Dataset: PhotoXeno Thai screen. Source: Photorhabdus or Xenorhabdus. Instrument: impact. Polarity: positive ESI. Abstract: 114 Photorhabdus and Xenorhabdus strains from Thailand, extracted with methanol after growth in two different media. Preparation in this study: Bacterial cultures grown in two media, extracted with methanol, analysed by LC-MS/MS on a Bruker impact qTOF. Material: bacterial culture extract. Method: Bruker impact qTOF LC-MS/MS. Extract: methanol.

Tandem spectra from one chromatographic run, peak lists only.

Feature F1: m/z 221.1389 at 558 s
mz,intensity
134.9565,100
164.0138,20
135.0439,19
107.0478,18
147.0168,18
176.1114,17
106.0035,16
101.9638,15
217.2135,15
102.9134,13
145.1155,13
141.0123,12
218.0805,12
191.0037,12
192.9947,12
215.0370,12
118.9493,11
128.0635,11

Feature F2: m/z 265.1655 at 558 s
mz,intensity
213.0909,100
135.0436,73
107.0488,65
195.0808,20
167.0858,17
152.0616,16
177.0677,15
165.0697,15
103.0532,13
129.0691,12
123.0431,10
239.1085,9
166.0776,9
224.2009,7
212.0775,6
214.0914,6
117.0692,5
176.0614,5

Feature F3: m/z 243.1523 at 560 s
mz,intensity
105.0684,100
120.0806,31
106.0723,18
154.0714,17
122.0944,16
240.1014,11
98.0591,10
138.9991,7
172.1121,6
217.1340,6
162.9501,6
135.0922,6
240.1606,6
153.8902,6
185.0047,5
104.0551,5
241.1204,5
128.0834,5

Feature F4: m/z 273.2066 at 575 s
mz,intensity
105.0695,100
136.9287,81
95.0846,53
197.1257,36
194.9861,29
192.9588,27
106.0722,26
118.9209,25
166.9940,24
212.9980,23
109.1005,22
248.1294,21
255.1932,21
133.0585,19
146.0572,18
114.0939,17
142.9930,17
168.0038,16

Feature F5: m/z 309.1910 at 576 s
mz,intensity
136.9735,100
154.9850,49
136.9293,42
117.0667,36
156.8914,27
170.9529,24
106.0729,24
152.9443,23
164.9911,19
292.1994,19
110.0947,18
139.0334,18
140.9930,17
142.9918,17
268.0962,17
307.1469,16
101.9577,15
135.0299,15

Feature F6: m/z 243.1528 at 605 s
mz,intensity
105.0682,100
154.0718,34
98.0589,27
103.0531,19
165.0694,17
95.0844,15
120.0808,14
240.1019,12
155.0731,9
153.8948,9
139.0018,9
147.9693,9
197.0592,8
106.0735,8
172.1131,7
149.9587,7
229.0932,7
116.0595,7

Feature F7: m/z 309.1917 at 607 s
mz,intensity
266.1061,100
281.1282,81
251.0816,64
136.9736,64
229.2270,59
267.1097,27
230.2311,25
265.0964,21
282.1338,17
115.0508,17
95.0471,15
161.0060,15
240.0830,14
190.0888,14
152.9439,14
185.0050,14
186.2224,14
250.0823,13

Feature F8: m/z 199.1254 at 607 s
mz,intensity
98.0586,100
197.1276,44
124.1098,44
154.0734,41
169.1330,30
137.0707,29
153.0647,27
115.0520,23
130.9980,16
100.0750,12
166.0757,12
155.0578,10
118.9780,10
112.0256,10
115.0273,10
117.0683,9
169.0762,9
109.0745,9

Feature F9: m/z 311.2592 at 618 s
mz,intensity
136.9739,100
95.0840,59
154.9855,33
135.1161,31
97.0645,29
109.0985,24
311.2576,23
140.9951,21
178.0076,20
171.1206,20
158.9159,19
141.1268,19
308.2407,19
113.0935,18
107.0814,18
168.1756,18
218.9527,18
250.1502,18

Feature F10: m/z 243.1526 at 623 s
mz,intensity
105.0687,100
120.0805,40
98.0592,34
103.0520,20
154.0735,14
172.1145,10
137.9692,9
133.0495,8
125.0075,8
95.0474,7
124.0742,7
165.0707,7
240.1025,7
106.0730,7
174.0207,7
152.0630,6
162.9772,6
187.0377,6

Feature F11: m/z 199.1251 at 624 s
mz,intensity
98.0572,100
154.0730,63
169.1352,41
100.0756,39
197.1288,37
155.0838,31
125.1122,23
109.9686,20
124.1117,20
180.0990,20
122.0612,19
153.0640,16
105.0700,14
139.9477,14
107.0470,13
100.9517,13
112.0903,13
139.0536,13

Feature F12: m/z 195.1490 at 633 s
mz,intensity
98.0573,100
154.0746,54
107.0471,48
124.1098,27
169.1330,25
123.0655,24
152.1021,22
165.0721,20
152.0347,19
153.0643,19
135.0435,17
155.0736,15
164.1137,15
113.9343,15
123.0505,15
114.0907,14
141.0700,14
116.9759,13

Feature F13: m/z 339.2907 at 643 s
mz,intensity
337.6945,100
329.1881,88
328.6906,73
320.1875,73
310.6816,65
212.1028,54
319.6835,48
95.0845,36
284.1447,29
136.0113,27
263.1425,27
311.9024,27
97.0639,23
311.1839,23
229.1392,22
138.0521,20
149.0492,20
216.1086,20

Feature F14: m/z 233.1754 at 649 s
mz,intensity
109.0986,100
135.1154,89
121.1017,73
121.0602,60
95.0850,42
123.1165,40
125.0704,39
128.0600,38
119.0889,32
107.0851,29
111.1098,29
191.1797,29
98.9958,28
116.9056,28
129.0700,28
177.1645,27
159.1168,26
165.9342,26

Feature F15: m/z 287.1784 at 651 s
mz,intensity
180.0807,100
105.0694,23
152.9485,16
167.0694,13
197.0756,12
207.0103,10
268.1024,10
181.0900,9
170.9560,9
126.9788,9
182.9373,8
270.0544,8
173.9252,8
211.1424,8
182.8827,8
117.9757,7
196.0749,7
285.0712,7

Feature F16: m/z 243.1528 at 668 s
mz,intensity
105.0693,100
120.0799,48
154.0708,30
121.0837,29
98.0572,26
106.0724,23
129.0658,15
155.0763,15
103.0530,15
125.0708,13
181.0609,13
175.0345,12
197.0459,12
120.8770,12
115.0542,11
211.0056,11
172.1115,11
110.0554,10

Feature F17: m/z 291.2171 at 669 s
mz,intensity
180.0821,100
181.0831,29
168.0773,25
198.0885,24
152.9529,23
182.0941,17
132.0852,16
227.2510,16
105.0749,16
131.0490,16
194.9730,16
184.9302,15
102.9286,15
154.9051,15
178.0681,15
106.9239,14
269.2660,14
135.1145,13

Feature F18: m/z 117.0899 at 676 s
mz,intensity
101.8373,100

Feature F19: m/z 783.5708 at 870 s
mz,intensity
393.2976,100
413.2664,60
133.0855,28
394.3006,27
144.0763,21
166.0897,17
414.2707,16
117.0904,16
177.1119,13
188.1029,12
99.0794,11
102.0663,10
210.1159,7
115.0748,7
124.0799,7
175.1330,7
232.1297,5
108.0845,5

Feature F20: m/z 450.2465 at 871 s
mz,intensity
120.0107,100
175.0344,91
147.1164,87
344.1413,42
413.2651,39
427.2387,33
184.8892,29
400.2008,22
149.0222,18
171.0043,18
306.1260,17
121.0113,15
288.0768,15
301.1503,13
432.1737,13
191.1434,12
413.3001,11
289.3355,11
